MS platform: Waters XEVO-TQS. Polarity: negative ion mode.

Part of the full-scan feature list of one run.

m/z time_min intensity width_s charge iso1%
794.555 8.90 1.1e7 16 - -
61.955 8.94 3.2e7 47 - -
61.763 8.94 2.9e7 45 - -
62.019 8.94 2.7e7 45 - -
61.635 8.94 2.6e7 47 - -
746.285 8.94 1.4e7 18 - -
744.364 8.94 1.3e7 20 - -
794.299 8.94 1.2e7 18 - -
805.822 8.97 2.8e7 29 - -
62.083 8.97 2.6e7 45 - -
805.886 8.97 2.6e7 29 - -
806.014 8.97 2.2e7 27 - -
806.206 8.97 2.0e7 27 - -
744.557 8.97 1.4e7 10 - -
746.477 8.97 1.1e7 20 - -
819.458 9.01 3.0e7 18 - -
806.142 9.01 2.2e7 31 - -
805.950 9.01 2.1e7 27 - -
806.334 9.01 1.8e7 29 - -
806.462 9.01 1.8e7 29 - -
743.468 9.01 1.6e7 22 - -
743.660 9.01 1.5e7 16 - -
821.122 9.01 1.5e7 14 - -
744.108 9.01 1.5e7 18 - -
821.699 9.01 1.4e7 8 - -
821.058 9.01 1.4e7 10 - -
744.172 9.01 1.4e7 20 - -
742.444 9.04 3.2e7 24 - -
742.124 9.04 3.0e7 24 - -
819.202 9.04 2.7e7 18 - -
742.060 9.04 2.7e7 24 - -
819.138 9.04 2.6e7 18 - -
819.074 9.04 2.5e7 18 - -
819.778 9.04 2.2e7 16 - -
820.418 9.04 2.0e7 16 - -
819.010 9.04 2.0e7 14 - -
819.842 9.04 1.8e7 14 - -
819.906 9.04 1.7e7 16 - -
821.314 9.04 1.7e7 16 - -
744.236 9.04 1.5e7 18 - -
806.526 9.04 1.5e7 29 - -
744.300 9.04 1.4e7 20 - -
744.044 9.04 1.4e7 18 - -
820.674 9.04 1.3e7 16 - -
821.507 9.04 1.3e7 14 - -
820.994 9.04 1.2e7 8 - -
61.891 9.07 3.2e7 43 - -
819.330 9.07 3.1e7 18 - -
61.699 9.07 3.0e7 45 - -
819.586 9.07 3.0e7 18 - -
819.266 9.07 2.9e7 18 - -
820.354 9.07 2.1e7 16 - -
820.098 9.07 1.9e7 14 - -
820.226 9.07 1.8e7 16 - -
821.186 9.07 1.7e7 12 - -
820.482 9.07 1.7e7 14 - -
821.442 9.07 1.7e7 12 - -
743.404 9.07 1.6e7 22 - -
312.337 9.07 1.5e7 41 - -
820.546 9.07 1.5e7 16 - -
312.401 9.07 1.5e7 41 - -
818.946 9.07 1.5e7 10 - -
742.380 9.11 3.2e7 24 - -
819.522 9.11 3.0e7 18 - -
742.252 9.11 3.0e7 24 - -
742.188 9.11 2.9e7 24 - -
819.714 9.11 2.5e7 16 - -
819.650 9.11 2.4e7 18 - -
62.211 9.11 2.4e7 43 - -
61.571 9.11 2.1e7 47 - -
820.034 9.11 2.0e7 16 - -
820.290 9.11 1.9e7 16 - -
820.162 9.11 1.9e7 16 - -
61.507 9.11 1.8e7 43 - -
819.970 9.11 1.7e7 16 - -
743.084 9.11 1.7e7 20 - -
821.378 9.11 1.6e7 12 - -
821.250 9.11 1.4e7 10 - -
820.610 9.11 1.4e7 12 - -
821.571 9.11 1.4e7 14 - -
744.493 9.11 1.3e7 20 - -
61.443 9.11 1.3e7 8 - -
742.316 9.14 3.0e7 24 - -
742.764 9.14 2.4e7 22 - -
741.996 9.14 2.0e7 24 - -
742.828 9.14 2.0e7 24 - -
743.020 9.14 1.9e7 22 - -
742.892 9.14 1.8e7 22 - -
778.486 9.14 1.6e7 22 - -
743.980 9.14 1.1e7 14 - -
742.700 9.18 2.8e7 24 - -
743.148 9.18 2.0e7 22 - -
743.340 9.18 1.9e7 20 - -
743.532 9.18 1.7e7 18 - -
157.888 9.18 9.8e6 20 - -
742.508 9.21 3.2e7 24 - -
742.572 9.21 3.2e7 24 - -
742.636 9.21 2.9e7 24 - -
742.956 9.21 2.1e7 24 - -
743.212 9.21 2.0e7 20 - -
806.078 9.21 1.9e7 31 - -
743.276 9.21 1.7e7 20 - -
741.932 9.21 1.7e7 22 - -
829.189 9.21 1.7e7 29 - -
743.596 9.21 1.5e7 16 - -
829.125 9.21 1.5e7 37 - -
829.253 9.21 1.5e7 29 - -
829.637 9.21 1.3e7 10 - -
739.819 9.24 3.2e7 8 - -
831.877 9.24 3.1e7 14 - -
831.813 9.24 3.1e7 12 - -
740.267 9.24 2.9e7 10 - -
740.459 9.24 2.9e7 6 - -
737.835 9.24 2.9e7 8 - -
791.418 9.24 2.8e7 10 - -
740.203 9.24 2.8e7 10 - -
739.883 9.24 2.8e7 10 - -
832.198 9.24 2.6e7 10 - -
832.134 9.24 2.5e7 12 - -
829.893 9.24 2.5e7 16 - -
788.921 9.24 2.4e7 14 - -
789.882 9.24 2.4e7 14 - -
806.270 9.24 2.3e7 29 - -
832.069 9.24 2.3e7 10 - -
831.941 9.24 2.3e7 10 - -
791.610 9.24 2.3e7 8 - -
832.454 9.24 2.3e7 10 - -
832.262 9.24 2.2e7 12 - -
806.398 9.24 2.1e7 29 - -
778.358 9.24 2.1e7 22 - -
832.005 9.24 2.1e7 12 - -
832.326 9.24 2.1e7 10 - -
832.518 9.24 2.0e7 10 - -
761.778 9.24 2.0e7 8 - -
832.390 9.24 1.9e7 12 - -
832.582 9.24 1.9e7 10 - -
832.646 9.24 1.8e7 8 - -
789.625 9.24 1.7e7 14 - -
791.866 9.24 1.5e7 8 - -
806.654 9.24 1.5e7 27 - -
829.829 9.24 1.4e7 8 - -
806.590 9.24 1.4e7 27 - -
792.762 9.24 1.3e7 14 - -
806.718 9.24 1.2e7 31 - -
770.420 9.24 1.2e7 8 - -
792.826 9.24 9.5e6 8 - -
791.162 9.28 3.2e7 10 - -
740.075 9.28 3.1e7 10 - -
740.139 9.28 3.1e7 10 - -
768.627 9.28 3.1e7 10 - -
740.011 9.28 3.0e7 10 - -
714.532 9.28 2.9e7 8 - -
740.331 9.28 2.9e7 12 - -
714.276 9.28 2.8e7 8 - -
740.395 9.28 2.7e7 8 - -
714.468 9.28 2.7e7 8 - -
791.482 9.28 2.6e7 10 - -
768.692 9.28 2.6e7 8 - -
714.596 9.28 2.5e7 8 - -
714.724 9.28 2.4e7 6 - -
768.756 9.28 2.4e7 12 - -
714.340 9.28 2.3e7 8 - -
714.404 9.28 2.1e7 6 - -
714.212 9.28 2.0e7 8 - -
791.546 9.28 2.0e7 8 - -
792.634 9.28 1.9e7 18 - -
791.674 9.28 1.8e7 10 - -
791.930 9.28 1.8e7 18 - -
714.084 9.28 1.8e7 8 - -
714.020 9.28 1.7e7 6 - -
791.802 9.28 1.6e7 10 - -
155.775 9.28 1.3e7 20 - -
157.760 9.31 8.9e6 8 - -
174.922 9.35 2.3e7 8 - -
178.956 9.35 1.0e7 8 - -
178.764 9.35 9.9e6 8 - -
158.016 9.35 8.1e6 8 - -
178.828 9.35 7.8e6 8 - -
134.706 9.38 3.1e7 10 - -
134.898 9.38 3.1e7 8 - -
132.849 9.38 2.9e7 10 - -
132.657 9.38 2.9e7 8 - -
134.578 9.38 2.8e7 10 - -
132.785 9.38 2.7e7 10 - -
132.913 9.38 2.7e7 10 - -
135.026 9.38 2.6e7 10 - -
174.858 9.38 2.5e7 8 - -
134.834 9.38 2.5e7 10 - -
134.962 9.38 2.5e7 8 - -
132.593 9.38 2.4e7 10 - -
132.977 9.38 2.4e7 8 - -
134.514 9.38 2.3e7 10 - -
132.465 9.38 2.2e7 10 - -
174.730 9.38 2.0e7 8 - -
175.114 9.38 2.0e7 8 - -
133.105 9.38 2.0e7 8 - -
134.450 9.38 2.0e7 10 - -
135.154 9.38 1.9e7 10 - -
132.529 9.38 1.8e7 8 - -
133.041 9.38 1.8e7 10 - -
